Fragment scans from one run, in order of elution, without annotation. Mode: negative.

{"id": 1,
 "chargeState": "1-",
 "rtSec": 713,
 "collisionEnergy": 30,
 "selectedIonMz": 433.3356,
 "data": {"99.053": 34,"136.922": 28,"208.130": 29,"218.019": 100,"283.265": 61,"331.268": 64,"373.317": 59}}

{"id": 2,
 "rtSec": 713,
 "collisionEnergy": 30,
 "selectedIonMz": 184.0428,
 "data": {"76.969": 6,"78.985": 1,"94.979": 3,"113.924": 1,"148.021": 1,"164.017": 1,"166.032": 14,"182.027": 2,"184.043": 100}}

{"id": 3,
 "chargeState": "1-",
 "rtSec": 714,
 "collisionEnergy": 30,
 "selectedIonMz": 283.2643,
 "data": {"70.814": 1,"283.264": 100}}

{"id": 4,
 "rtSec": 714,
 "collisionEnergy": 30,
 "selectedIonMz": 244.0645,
 "data": {"100.932": 39,"115.920": 100,"116.927": 4,"132.922": 3,"158.975": 39,"166.033": 6,"184.043": 44,"185.910": 3,"213.152": 7,"217.900": 10}}

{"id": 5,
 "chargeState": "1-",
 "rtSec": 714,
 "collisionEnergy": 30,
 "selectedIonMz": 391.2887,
 "data": {"119.826": 13,"213.700": 67,"213.725": 50,"217.190": 14,"237.707": 14,"331.269": 100}}

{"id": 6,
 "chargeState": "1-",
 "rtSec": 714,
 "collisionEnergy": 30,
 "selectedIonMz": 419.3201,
 "data": {"74.462": 54,"86.135": 54,"90.714": 52,"104.952": 50,"109.292": 48,"113.060": 88,"140.656": 49,"163.367": 50,"217.366": 100,"255.232": 72}}

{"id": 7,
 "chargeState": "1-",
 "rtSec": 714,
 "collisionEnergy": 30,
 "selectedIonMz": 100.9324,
 "data": {"99.925": 51,"100.932": 100}}

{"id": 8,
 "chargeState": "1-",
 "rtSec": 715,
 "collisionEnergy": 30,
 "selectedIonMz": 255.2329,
 "data": {"213.071": 2,"255.233": 100}}

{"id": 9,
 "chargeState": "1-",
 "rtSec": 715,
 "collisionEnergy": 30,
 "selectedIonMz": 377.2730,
 "data": {"204.422": 71,"218.678": 100}}

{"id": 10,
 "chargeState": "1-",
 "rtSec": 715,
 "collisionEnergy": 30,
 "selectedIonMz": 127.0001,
 "data": {"77.268": 84,"86.956": 100,"110.568": 79,"111.234": 84}}

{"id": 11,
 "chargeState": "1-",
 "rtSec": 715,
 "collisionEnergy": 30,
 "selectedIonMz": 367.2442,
 "data": {"119.947": 73,"202.987": 100,"340.150": 60}}

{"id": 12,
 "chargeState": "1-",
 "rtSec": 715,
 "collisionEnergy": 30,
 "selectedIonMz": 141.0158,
 "data": {"76.616": 100,"76.700": 96,"100.564": 96}}

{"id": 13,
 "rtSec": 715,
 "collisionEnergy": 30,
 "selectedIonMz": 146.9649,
 "data": {"146.987": 100}}

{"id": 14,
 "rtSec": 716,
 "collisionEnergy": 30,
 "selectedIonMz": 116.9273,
 "data": {"99.925": 21,"116.927": 100}}

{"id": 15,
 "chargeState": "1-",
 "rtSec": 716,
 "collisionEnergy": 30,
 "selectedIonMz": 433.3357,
 "data": {"97.065": 46,"218.023": 95,"218.131": 49,"248.031": 44,"254.179": 49,"259.047": 47,"283.264": 62,"331.268": 100,"373.314": 86}}

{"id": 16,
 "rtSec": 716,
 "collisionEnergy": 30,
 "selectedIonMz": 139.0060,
 "data": {"96.959": 100,"139.006": 34}}

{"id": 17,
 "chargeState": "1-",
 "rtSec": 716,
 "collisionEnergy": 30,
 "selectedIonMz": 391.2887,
 "data": {"162.130": 7,"171.045": 7,"217.136": 8,"270.798": 7,"331.267": 100,"370.231": 8}}

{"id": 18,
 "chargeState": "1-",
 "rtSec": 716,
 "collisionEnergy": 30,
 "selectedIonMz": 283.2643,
 "data": {"70.814": 1,"283.264": 100}}

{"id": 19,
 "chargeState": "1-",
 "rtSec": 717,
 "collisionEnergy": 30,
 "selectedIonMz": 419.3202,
 "data": {"97.066": 51,"102.075": 56,"128.965": 49,"255.234": 100,"350.784": 61,"359.299": 75,"376.446": 57}}

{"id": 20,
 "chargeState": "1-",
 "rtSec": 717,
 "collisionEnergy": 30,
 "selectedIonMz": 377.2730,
 "data": {"89.879": 68,"108.682": 73,"144.852": 79,"220.592": 100}}

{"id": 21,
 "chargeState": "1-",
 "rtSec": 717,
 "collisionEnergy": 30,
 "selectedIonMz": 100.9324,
 "data": {"99.925": 45,"100.932": 100}}

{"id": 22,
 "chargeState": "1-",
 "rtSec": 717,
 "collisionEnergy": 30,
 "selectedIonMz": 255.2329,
 "data": {"213.068": 1,"255.233": 100}}

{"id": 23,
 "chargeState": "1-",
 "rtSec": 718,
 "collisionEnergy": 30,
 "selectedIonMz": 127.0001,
 "data": {"70.568": 90,"93.701": 90,"113.202": 100}}

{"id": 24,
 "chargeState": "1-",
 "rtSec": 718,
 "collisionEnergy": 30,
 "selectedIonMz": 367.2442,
 "data": {"177.991": 97,"325.825": 100,"343.072": 88}}

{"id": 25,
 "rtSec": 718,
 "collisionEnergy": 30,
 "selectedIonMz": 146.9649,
 "data": {"76.317": 100,"82.692": 80,"96.485": 96}}

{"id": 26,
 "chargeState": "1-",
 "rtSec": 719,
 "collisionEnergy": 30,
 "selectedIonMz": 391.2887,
 "data": {"75.815": 11,"76.858": 10,"101.150": 10,"215.579": 19,"215.602": 34,"231.002": 12,"244.029": 9,"331.267": 100}}

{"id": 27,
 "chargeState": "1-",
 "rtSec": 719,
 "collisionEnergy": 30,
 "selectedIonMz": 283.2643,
 "data": {"70.814": 1,"213.587": 1,"283.264": 100}}

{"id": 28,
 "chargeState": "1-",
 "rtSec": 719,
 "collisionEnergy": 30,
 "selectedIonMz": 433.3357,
 "data": {"110.861": 25,"127.000": 24,"131.090": 27,"218.025": 51,"283.264": 35,"331.268": 100,"343.715": 23,"346.132": 27,"373.314": 37,"431.200": 28}}

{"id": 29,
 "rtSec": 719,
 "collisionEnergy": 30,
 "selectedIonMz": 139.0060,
 "data": {"96.959": 100,"139.006": 38}}

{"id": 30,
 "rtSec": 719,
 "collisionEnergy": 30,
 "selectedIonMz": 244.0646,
 "data": {"100.932": 38,"115.920": 100,"116.927": 3,"158.975": 32,"166.032": 9,"184.043": 67,"185.911": 2,"213.154": 15,"217.901": 11}}

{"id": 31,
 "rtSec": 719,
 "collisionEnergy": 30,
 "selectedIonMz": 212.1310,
 "data": {"92.049": 32,"134.027": 5,"136.043": 23,"141.001": 29,"146.097": 47,"148.112": 100,"156.011": 18}}

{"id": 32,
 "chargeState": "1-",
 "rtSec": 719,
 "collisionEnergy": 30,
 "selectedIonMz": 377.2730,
 "data": {"85.782": 35,"96.048": 27,"128.737": 27,"183.517": 30,"217.361": 100,"273.487": 30,"331.534": 30,"332.383": 35}}

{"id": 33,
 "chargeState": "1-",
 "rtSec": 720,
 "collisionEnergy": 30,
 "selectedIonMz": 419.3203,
 "data": {"85.883": 46,"87.008": 59,"255.233": 100,"331.266": 67,"337.242": 61,"337.658": 50}}

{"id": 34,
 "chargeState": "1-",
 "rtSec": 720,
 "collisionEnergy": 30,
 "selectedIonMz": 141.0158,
 "data": {"79.721": 94,"99.343": 100,"116.370": 98}}

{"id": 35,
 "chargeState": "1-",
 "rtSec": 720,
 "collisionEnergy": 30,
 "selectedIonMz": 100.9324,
 "data": {"83.930": 1,"100.932": 100}}

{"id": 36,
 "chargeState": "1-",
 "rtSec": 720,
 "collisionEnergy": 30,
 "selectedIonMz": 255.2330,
 "data": {"213.066": 2,"255.233": 100}}

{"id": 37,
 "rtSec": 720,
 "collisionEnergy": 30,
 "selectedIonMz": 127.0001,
 "data": {"79.629": 91,"112.766": 100}}

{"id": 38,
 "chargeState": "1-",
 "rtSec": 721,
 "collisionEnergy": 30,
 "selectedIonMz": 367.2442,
 "data": {"87.051": 68,"123.042": 77,"202.987": 100,"212.781": 92,"298.982": 79,"325.683": 83}}

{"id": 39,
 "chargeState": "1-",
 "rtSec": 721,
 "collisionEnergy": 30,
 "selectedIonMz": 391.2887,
 "data": {"101.260": 10,"107.736": 10,"114.413": 11,"144.776": 10,"182.284": 10,"213.352": 93,"219.307": 9,"250.931": 12,"304.240": 17,"331.268": 100}}

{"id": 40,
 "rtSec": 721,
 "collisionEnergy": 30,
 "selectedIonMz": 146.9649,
 "data": {"77.755": 100,"129.465": 90}}

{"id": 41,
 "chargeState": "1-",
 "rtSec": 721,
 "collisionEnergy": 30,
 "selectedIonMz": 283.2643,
 "data": {"283.190": 1,"283.264": 100,"283.322": 1,"283.338": 1}}

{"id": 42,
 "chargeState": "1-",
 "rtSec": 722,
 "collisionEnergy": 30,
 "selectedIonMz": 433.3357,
 "data": {"102.897": 22,"120.998": 23,"133.020": 23,"283.262": 26,"331.268": 100,"373.316": 41,"394.993": 25}}

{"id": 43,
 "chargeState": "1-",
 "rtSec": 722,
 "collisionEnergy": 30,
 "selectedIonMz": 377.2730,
 "data": {"94.425": 24,"167.717": 28,"218.029": 100}}

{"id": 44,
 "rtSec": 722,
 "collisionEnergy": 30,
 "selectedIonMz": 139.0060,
 "data": {"96.959": 100,"139.006": 32}}

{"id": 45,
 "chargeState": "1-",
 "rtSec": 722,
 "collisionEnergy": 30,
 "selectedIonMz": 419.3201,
 "data": {"99.044": 39,"113.059": 40,"255.234": 100,"297.328": 34,"314.082": 32}}

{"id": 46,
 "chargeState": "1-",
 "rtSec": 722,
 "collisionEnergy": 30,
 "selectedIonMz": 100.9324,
 "data": {"99.925": 51,"100.932": 100}}

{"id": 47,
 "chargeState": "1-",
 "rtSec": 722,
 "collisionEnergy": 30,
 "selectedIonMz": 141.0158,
 "data": {"72.225": 100,"114.494": 89}}

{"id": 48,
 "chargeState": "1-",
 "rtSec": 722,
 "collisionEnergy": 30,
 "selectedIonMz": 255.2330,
 "data": {"255.169": 1,"255.233": 100,"255.316": 1}}

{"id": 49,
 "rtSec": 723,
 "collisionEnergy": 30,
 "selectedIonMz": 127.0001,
 "data": {"71.912": 87,"82.049": 87,"84.028": 79,"84.895": 77,"92.078": 83,"95.927": 73,"102.983": 78,"120.902": 100,"121.044": 84}}

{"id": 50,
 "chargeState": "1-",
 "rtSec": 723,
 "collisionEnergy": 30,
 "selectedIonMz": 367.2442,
 "data": {"78.993": 73,"183.152": 71,"239.772": 80,"367.242": 100}}

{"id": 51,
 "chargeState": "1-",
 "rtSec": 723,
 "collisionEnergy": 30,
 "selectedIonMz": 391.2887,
 "data": {"91.916": 10,"94.160": 9,"105.159": 9,"136.574": 11,"171.338": 10,"219.395": 18,"219.417": 15,"248.338": 11,"331.267": 100}}

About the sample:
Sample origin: Homo sapiens
Mass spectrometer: Thermo Q Exactive HF hybrid Orbitrap
Study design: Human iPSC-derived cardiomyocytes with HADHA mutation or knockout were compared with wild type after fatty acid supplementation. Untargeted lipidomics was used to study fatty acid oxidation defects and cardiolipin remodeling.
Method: reversed phase C18, negative mode
Time: 12 days
Material: iPSC-derived cardiomyocytes
Treatment: fatty acid supplementation
Genotype: HADHA mutant
Mass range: lowmz
Data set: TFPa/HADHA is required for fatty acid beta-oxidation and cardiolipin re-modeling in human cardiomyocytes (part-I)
